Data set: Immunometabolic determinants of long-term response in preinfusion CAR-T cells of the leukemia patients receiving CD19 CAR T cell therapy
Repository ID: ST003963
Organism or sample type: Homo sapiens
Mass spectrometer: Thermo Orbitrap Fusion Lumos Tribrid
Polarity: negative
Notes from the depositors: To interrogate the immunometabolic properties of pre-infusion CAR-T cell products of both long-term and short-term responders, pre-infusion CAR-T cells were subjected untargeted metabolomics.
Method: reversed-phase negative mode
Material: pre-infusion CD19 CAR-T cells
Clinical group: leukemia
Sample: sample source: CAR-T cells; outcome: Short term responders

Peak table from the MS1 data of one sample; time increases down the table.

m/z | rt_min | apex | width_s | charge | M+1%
154.9929 | 7.46 | 1.0e5 | 48 | - | -
808.2859 | 7.46 | 9.4e4 | 7 | - | -
174.9993 | 7.46 | 4.8e4 | 9 | - | -
181.0087 | 7.46 | 4.5e4 | 23 | - | -
201.6824 | 7.49 | 3.3e5 | 6 | - | -
202.0994 | 7.49 | 3.1e5 | 5 | - | -
211.0360 | 7.49 | 2.4e5 | 3 | - | -
262.9946 | 7.49 | 2.3e5 | 57 | - | -
287.0129 | 7.49 | 2.2e5 | 57 | - | -
337.0298 | 7.49 | 2.1e5 | 43 | - | -
109.0409 | 7.49 | 1.4e5 | 28 | - | -
137.0359 | 7.49 | 7.0e4 | 41 | - | -
335.0336 | 7.49 | 6.7e4 | 26 | - | -
289.0285 | 7.49 | 6.5e4 | 35 | - | -
339.2006 | 7.49 | 5.8e4 | 27 | - | -
187.1343 | 7.49 | 5.4e4 | 10 | - | -
342.0081 | 7.49 | 4.9e4 | 22 | - | -
141.0308 | 7.49 | 4.5e4 | 28 | - | -
106.0412 | 7.49 | 3.2e5 | 29 | - | -
236.9796 | 7.50 | 2.6e5 | 4 | - | -
284.9807 | 7.50 | 7.4e4 | 34 | - | -
234.9838 | 7.50 | 5.8e4 | 6 | - | -
258.9815 | 7.51 | 3.3e5 | 6 | - | -
202.4725 | 7.51 | 2.5e5 | 6 | - | -
268.9856 | 7.51 | 2.4e5 | 13 | - | -
112.9994 | 7.51 | 2.1e5 | 107 | - | -
202.0486 | 7.51 | 1.0e5 | 5 | - | -
297.0171 | 7.51 | 9.1e4 | 61 | - | -
135.0508 | 7.51 | 7.1e4 | 46 | - | -
252.9746 | 7.51 | 6.7e4 | 5 | - | -
213.0145 | 7.51 | 6.5e4 | 35 | - | -
467.2803 | 7.52 | 8.6e4 | 2 | - | -
198.9999 | 7.52 | 7.0e4 | 34 | - | -
197.0219 | 7.52 | 4.8e4 | 2 | - | -
116.0355 | 7.53 | 6.0e4 | 43 | - | -
272.9973 | 7.54 | 2.5e5 | 59 | - | -
236.9962 | 7.54 | 2.0e5 | 51 | - | -
252.9910 | 7.54 | 1.8e5 | 51 | - | -
126.9052 | 7.54 | 1.5e5 | 38 | - | -
277.0103 | 7.54 | 1.1e5 | 47 | - | -
351.0455 | 7.54 | 8.3e4 | 39 | - | -
249.0158 | 7.54 | 8.2e4 | 36 | - | -
130.0413 | 7.54 | 5.3e4 | 28 | - | -
491.0546 | 7.54 | 4.6e4 | 18 | - | -
251.0961 | 7.55 | 2.9e5 | 5 | - | -
209.1546 | 7.55 | 1.1e5 | 3 | - | -
253.1447 | 7.55 | 1.1e5 | 3 | - | -
219.0055 | 7.55 | 8.6e4 | 56 | - | -
230.9874 | 7.56 | 1.7e5 | 7 | - | -
294.9827 | 7.56 | 1.3e5 | 10 | - | -
316.9870 | 7.58 | 2.0e5 | 18 | - | -
288.9917 | 7.58 | 1.5e5 | 68 | - | -
235.0001 | 7.58 | 1.3e5 | 77 | - | -
808.3129 | 7.58 | 1.1e5 | 3 | - | -
286.9766 | 7.61 | 9.5e4 | 13 | - | -
122.0250 | 7.61 | 8.6e4 | 63 | - | -
202.0992 | 7.62 | 3.0e5 | 5 | - | -
296.9797 | 7.62 | 1.5e5 | 9 | - | -
399.0463 | 7.64 | 4.6e4 | 24 | - | -
267.0067 | 7.65 | 2.1e5 | 55 | - | -
342.9836 | 7.65 | 1.6e5 | 8 | - | -
245.0035 | 7.65 | 1.3e5 | 53 | - | -
310.9777 | 7.65 | 4.8e4 | 8 | - | -
369.0361 | 7.66 | 1.9e5 | 39 | - | -
365.0239 | 7.66 | 1.5e5 | 73 | - | -
233.1547 | 7.66 | 8.0e4 | 38 | - | -
517.0138 | 7.66 | 4.7e4 | 10 | - | -
487.0425 | 7.66 | 4.6e4 | 22 | - | -
272.9798 | 7.66 | 4.4e4 | 2 | - | -
355.0204 | 7.68 | 3.5e5 | 61 | - | -
300.9921 | 7.68 | 3.4e5 | 58 | - | -
319.0195 | 7.68 | 2.2e5 | 30 | - | -
231.0056 | 7.68 | 1.6e5 | 48 | - | -
216.9900 | 7.68 | 1.4e5 | 61 | - | -
228.9901 | 7.68 | 1.3e5 | 39 | - | -
301.0285 | 7.68 | 8.2e4 | 33 | - | -
356.9803 | 7.68 | 5.3e4 | 9 | - | -
491.0546 | 7.68 | 4.8e4 | 7 | - | -
202.4756 | 7.69 | 3.2e5 | 6 | 3 | 45
295.0011 | 7.69 | 2.3e5 | 42 | - | -
307.0193 | 7.69 | 1.9e5 | 18 | - | -
128.0356 | 7.69 | 1.5e5 | 107 | - | -
210.9993 | 7.69 | 1.2e5 | 64 | - | -
251.0122 | 7.69 | 9.6e4 | 41 | - | -
245.0212 | 7.69 | 6.6e4 | 19 | - | -
357.0364 | 7.69 | 4.5e4 | 14 | - | -
323.0138 | 7.69 | 2.8e5 | 83 | - | -
808.3131 | 7.69 | 1.9e5 | 9 | - | -
244.9847 | 7.69 | 1.3e5 | 54 | - | -
117.0195 | 7.69 | 1.1e5 | 111 | - | -
329.0234 | 7.69 | 8.8e4 | 36 | - | -
521.0078 | 7.69 | 5.2e4 | 7 | - | -
336.9928 | 7.70 | 2.7e5 | 55 | - | -
242.9871 | 7.70 | 2.6e5 | 28 | - | -
254.9871 | 7.70 | 2.3e5 | 46 | - | -
201.3521 | 7.70 | 1.7e5 | 5 | - | -
178.2920 | 7.70 | 1.0e5 | 3 | - | -
127.0152 | 7.70 | 1.0e5 | 72 | - | -
217.0092 | 7.70 | 6.5e4 | 42 | - | -
159.0668 | 7.70 | 5.8e4 | 40 | - | -
121.0297 | 7.70 | 5.7e4 | 37 | - | -
483.0484 | 7.70 | 4.8e4 | 3 | - | -
395.0516 | 7.72 | 4.7e4 | 9 | - | -
257.1762 | 7.76 | 3.4e5 | 3 | - | -
328.9866 | 7.76 | 1.4e5 | 31 | - | -
187.1343 | 7.76 | 1.1e5 | 3 | - | -
180.0668 | 7.76 | 7.6e4 | 3 | - | -
391.0407 | 7.76 | 6.8e4 | 19 | - | -
423.0464 | 7.76 | 4.7e4 | 11 | - | -
236.1058 | 7.77 | 1.8e5 | 3 | - | -
221.1548 | 7.77 | 1.3e5 | 3 | - | -
363.0457 | 7.77 | 5.1e4 | 23 | - | -
157.0513 | 7.77 | 4.4e4 | 37 | - | -
201.6819 | 7.79 | 2.5e5 | 9 | - | -
298.9765 | 7.79 | 1.4e5 | 19 | - | -
129.0196 | 7.79 | 8.2e4 | 62 | - | -
161.0460 | 7.79 | 7.4e4 | 50 | - | -
187.0982 | 7.79 | 5.1e4 | 37 | - | -
202.0518 | 7.80 | 1.9e5 | 5 | - | -
285.1267 | 7.80 | 1.5e5 | 7 | - | -
121.0446 | 7.80 | 1.3e5 | 118 | - | -
379.0401 | 7.80 | 7.3e4 | 49 | - | -
390.9851 | 7.80 | 4.6e4 | 12 | - | -
241.1446 | 7.81 | 7.7e4 | 7 | - | -
207.1381 | 7.82 | 1.0e5 | 7 | - | -
202.2506 | 7.85 | 7.4e4 | 7 | - | -
402.0093 | 7.85 | 4.7e4 | 4 | - | -
298.9944 | 7.86 | 3.3e5 | 12 | - | -
353.0048 | 7.86 | 3.1e5 | 51 | - | -
399.0267 | 7.86 | 2.6e5 | 39 | - | -
299.0131 | 7.86 | 2.2e5 | 40 | - | -
335.0142 | 7.86 | 2.2e5 | 54 | - | -
282.9817 | 7.86 | 2.1e5 | 32 | - | -
473.2836 | 7.86 | 2.1e5 | 30 | - | -
353.0243 | 7.86 | 1.6e5 | 69 | - | -
271.0009 | 7.86 | 1.5e5 | 61 | - | -
334.9776 | 7.86 | 1.4e5 | 22 | - | -
381.0363 | 7.86 | 1.3e5 | 41 | - | -
304.9854 | 7.86 | 1.3e5 | 84 | - | -
339.0260 | 7.86 | 1.2e5 | 48 | - | -
361.0299 | 7.86 | 1.2e5 | 45 | - | -
146.9662 | 7.86 | 1.0e5 | 60 | - | -
293.0224 | 7.86 | 9.7e4 | 30 | - | -
443.0534 | 7.86 | 8.8e4 | 19 | - | -
271.0191 | 7.86 | 7.5e4 | 36 | - | -
543.0303 | 7.86 | 7.4e4 | 19 | - | -
513.0002 | 7.86 | 6.8e4 | 4 | - | -
194.9250 | 7.86 | 6.3e4 | 5 | - | -
492.9941 | 7.86 | 5.3e4 | 5 | - | -
525.0398 | 7.86 | 5.0e4 | 3 | - | -
339.0080 | 7.87 | 3.3e5 | 76 | - | -
351.0085 | 7.87 | 2.7e5 | 74 | - | -
326.9890 | 7.87 | 2.3e5 | 51 | - | -
327.0076 | 7.87 | 2.1e5 | 47 | - | -
331.0199 | 7.87 | 1.5e5 | 43 | - | -
281.0222 | 7.87 | 8.6e4 | 36 | - | -
303.0258 | 7.87 | 7.3e4 | 32 | - | -
365.0418 | 7.87 | 7.0e4 | 13 | - | -
347.0338 | 7.87 | 6.7e4 | 47 | - | -
313.0288 | 7.87 | 6.2e4 | 14 | - | -
413.0426 | 7.88 | 1.4e5 | 40 | - | -
128.9971 | 7.88 | 6.2e4 | 9 | - | -
395.0519 | 7.88 | 5.8e4 | 5 | - | -
394.8913 | 7.88 | 5.2e4 | 5 | - | -
332.9985 | 7.88 | 3.2e5 | 50 | - | -
279.0067 | 7.88 | 3.2e5 | 35 | - | -
214.9939 | 7.88 | 2.4e5 | 42 | - | -
290.9882 | 7.88 | 2.1e5 | 32 | - | -
276.9914 | 7.88 | 1.8e5 | 47 | - | -
397.0306 | 7.88 | 1.8e5 | 52 | - | -
293.0037 | 7.88 | 1.4e5 | 67 | - | -
261.0160 | 7.88 | 1.2e5 | 48 | - | -
411.0468 | 7.88 | 9.2e4 | 31 | - | -
221.0034 | 7.88 | 7.1e4 | 46 | - | -
370.9955 | 7.89 | 3.5e5 | 32 | - | -
368.9993 | 7.89 | 3.2e5 | 61 | - | -
415.0215 | 7.89 | 3.1e5 | 51 | - | -
383.0152 | 7.89 | 3.1e5 | 51 | - | -
385.0113 | 7.89 | 3.0e5 | 46 | - | -
371.0150 | 7.89 | 3.0e5 | 47 | - | -
307.0008 | 7.89 | 3.0e5 | 40 | - | -
365.0050 | 7.89 | 2.9e5 | 43 | - | -
406.9964 | 7.89 | 2.8e5 | 61 | - | -
350.9893 | 7.89 | 2.8e5 | 34 | - | -
309.1715 | 7.89 | 2.8e5 | 3 | - | -
312.9922 | 7.89 | 2.5e5 | 35 | - | -
357.0167 | 7.89 | 2.4e5 | 35 | - | -
319.0015 | 7.89 | 2.4e5 | 65 | - | -
281.0029 | 7.89 | 2.4e5 | 44 | - | -
269.0028 | 7.89 | 2.3e5 | 42 | - | -
359.0143 | 7.89 | 2.3e5 | 26 | - | -
248.9964 | 7.89 | 2.3e5 | 44 | - | -
379.0206 | 7.89 | 2.2e5 | 33 | - | -
315.0079 | 7.89 | 2.2e5 | 52 | - | -
367.0205 | 7.89 | 2.1e5 | 46 | - | -
401.0425 | 7.89 | 2.1e5 | 28 | - | -
301.0097 | 7.89 | 2.0e5 | 38 | - | -
343.0197 | 7.89 | 2.0e5 | 38 | - | -
429.0373 | 7.89 | 1.9e5 | 43 | - | -
274.9946 | 7.89 | 1.9e5 | 48 | - | -
